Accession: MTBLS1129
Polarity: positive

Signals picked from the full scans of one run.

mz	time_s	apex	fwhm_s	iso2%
550.387	429	1.2e4	4	7
780.553	429	5.4e3	7	-
450.312	429	6.5e3	3	-
359.237	430	3.6e3	22	-
706.527	430	5.3e3	4	-
472.359	430	4.2e3	6	-
398.767	430	3.5e3	3	-
582.371	430	3.1e3	14	-
371.766	430	6.0e3	64	-
399.769	431	5.9e3	37	-
255.942	431	3.1e3	4	-
489.359	431	5.7e3	8	-
229.140	432	5.5e3	15	-
752.523	432	3.6e3	6	-
538.348	432	3.5e3	3	-
398.762	432	3.5e3	12	-
388.392	433	7.0e3	4	-
303.231	433	6.7e3	3	-
252.640	433	1.1e4	3	-
234.040	433	5.9e3	5	-
461.234	433	5.2e3	4	-
124.959	433	3.2e3	23	-
522.249	433	3.1e3	2	-
466.549	433	1.4e4	3	-
489.314	433	7.1e3	2	-
294.314	433	4.8e3	4	-
456.404	434	1.3e4	3	-
504.279	434	7.8e3	4	-
735.423	434	3.3e3	4	-
508.377	434	6.4e3	4	-
785.586	434	4.0e3	14	-
733.401	434	4.8e3	3	-
510.394	435	9.2e3	4	-
374.302	435	8.4e3	5	-
482.416	435	8.3e3	3	-
261.130	435	6.2e3	6	-
443.252	435	5.9e3	55	-
401.265	435	4.3e3	3	-
526.313	436	1.3e4	9	-
628.539	436	4.6e3	22	-
282.277	436	3.0e3	5	-
445.122	436	3.4e3	3	-
606.561	436	3.0e3	3	-
445.117	436	3.1e3	3	-
182.960	437	4.5e3	63	-
548.296	437	4.1e3	12	-
341.302	437	3.7e3	10	-
279.233	437	8.9e3	4	-
785.581	437	4.3e3	3	-
751.414	438	1.2e4	3	11
340.393	438	9.2e3	3	-
383.200	438	3.9e3	17	-
450.296	439	5.1e3	4	-
492.343	439	7.3e3	4	-
263.234	439	1.2e4	4	-
377.266	440	1.6e4	3	-
263.237	440	1.2e4	5	-
439.236	440	7.5e3	3	-
245.224	440	6.7e3	3	-
341.305	440	3.2e3	13	-
337.272	440	1.2e4	3	-
355.284	440	8.1e3	5	-
790.558	440	3.5e3	33	-
788.610	440	7.3e3	3	-
359.243	440	3.3e3	4	-
733.399	441	3.3e3	3	-
407.275	441	4.5e3	4	-
628.534	442	4.4e3	5	-
628.541	442	4.6e3	11	-
344.260	442	3.5e3	2	-
311.255	443	3.8e3	7	-
201.974	443	3.6e3	81	-
735.417	444	1.7e4	3	12
478.328	444	5.9e3	55	-
751.399	444	4.1e3	3	-
398.760	444	3.7e3	21	-
560.410	445	3.3e3	25	-
461.283	445	3.1e3	6	-
788.611	445	8.4e3	4	-
186.980	446	3.7e3	62	-
355.282	446	3.4e3	7	-
629.548	447	3.8e3	39	-
280.095	447	3.6e3	11	-
575.502	447	3.1e3	26	-
373.210	447	8.9e3	3	-
807.568	447	3.2e3	10	-
385.167	448	1.0e4	3	39
225.911	448	6.7e3	9	-
311.236	448	6.6e3	3	-
383.277	448	4.1e3	3	-
679.418	449	1.1e4	3	-
625.391	449	8.4e3	22	-
450.294	449	5.8e3	10	-
378.297	449	6.9e3	6	-
695.388	449	6.0e3	4	20
727.558	449	3.2e3	9	-
256.263	450	1.5e4	4	-
305.159	450	3.1e3	4	-
516.384	450	4.3e3	33	-
163.095	450	3.3e3	4	-
359.240	450	3.9e3	12	-
332.329	450	1.4e4	2	-
280.097	450	9.8e3	2	-
151.032	450	9.4e3	2	-
241.881	450	8.1e3	2	-
100.111	450	7.9e3	2	-
310.310	450	7.2e3	7	-
382.322	450	3.6e3	2	-
77.039	450	3.2e3	2	-
453.168	450	3.1e3	4	-
627.534	451	1.2e4	72	-
603.534	451	8.5e3	84	-
744.593	451	4.4e3	8	-
284.910	451	4.1e3	27	-
133.062	451	4.7e3	160	-
166.108	451	4.4e3	3	-
909.545	451	3.4e3	29	-
812.605	451	3.1e3	15	-
305.154	451	3.0e3	14	-
343.286	452	1.7e4	20	-
189.112	452	3.2e3	50	-
237.219	452	8.7e3	4	-
352.175	452	3.4e3	3	-
400.299	452	3.6e3	4	-
606.553	453	3.7e3	48	-
755.495	453	6.1e3	3	28
510.449	453	4.7e3	3	-
753.362	453	1.4e4	2	44
796.542	453	1.3e4	3	15
804.399	453	1.2e4	3	13
378.183	453	1.2e4	3	-
325.138	453	1.1e4	3	-
529.254	453	8.1e3	3	-
703.445	453	4.2e3	3	-
721.556	453	3.5e3	2	-
490.218	453	3.4e3	3	-
376.183	453	3.2e3	3	-
360.209	454	9.7e3	3	-
633.516	454	5.0e3	3	-
585.313	454	4.3e3	3	-
515.357	454	3.5e3	50	-
697.295	454	3.2e3	2	-
484.472	454	4.0e3	4	-
741.404	455	1.5e4	2	-
260.169	455	7.0e3	3	-
712.451	455	5.3e3	2	-
739.398	455	3.6e3	3	-
221.151	455	1.2e4	3	-
625.394	455	1.1e4	4	-
327.215	455	1.0e4	3	16
359.165	455	8.9e3	3	-
235.169	455	7.5e3	3	-
411.181	455	6.6e3	4	-
305.563	455	5.7e3	2	-
713.444	455	5.1e3	19	-
628.535	455	5.1e3	19	-
207.136	455	4.4e3	3	-
365.160	455	3.3e3	2	-
118.065	455	1.9e4	230	-
687.387	455	4.0e3	3	45
670.420	455	3.6e3	30	-
575.501	455	3.5e3	10	-
833.591	455	3.2e3	5	-
371.264	456	7.0e3	15	-
313.273	457	5.1e3	2	-
383.278	457	4.5e3	6	-
218.151	457	3.2e3	13	-
236.070	457	3.2e3	8	-
448.363	457	3.1e3	3	-
425.287	457	1.7e4	3	-
384.304	457	3.5e3	3	-
605.549	458	9.4e3	169	-
560.416	458	3.4e3	3	-
162.102	458	3.1e3	23	-
362.238	458	4.3e3	3	-
111.091	458	3.6e3	32	-
215.092	459	5.6e3	93	-
383.204	459	4.4e3	2	-
751.400	459	4.1e3	3	-
751.413	459	4.6e3	3	-
478.329	459	4.1e3	28	-
174.126	459	3.4e3	4	-
247.163	459	3.4e3	3	-
376.318	459	9.9e3	5	-
546.489	459	4.9e3	5	-
742.522	460	4.7e3	3	-
343.286	460	2.0e4	27	-
319.196	461	8.8e3	3	-
387.183	461	5.9e3	4	-
218.148	461	4.0e3	2	-
465.239	461	3.1e3	4	-
601.521	461	3.1e3	12	-
325.208	461	9.1e3	3	-
281.247	461	9.0e3	3	-
744.594	461	6.6e3	14	-
383.277	461	4.7e3	3	-
835.660	461	3.6e3	7	-
325.212	461	9.5e3	3	-
319.192	461	9.2e3	3	-
768.578	461	8.5e3	13	-
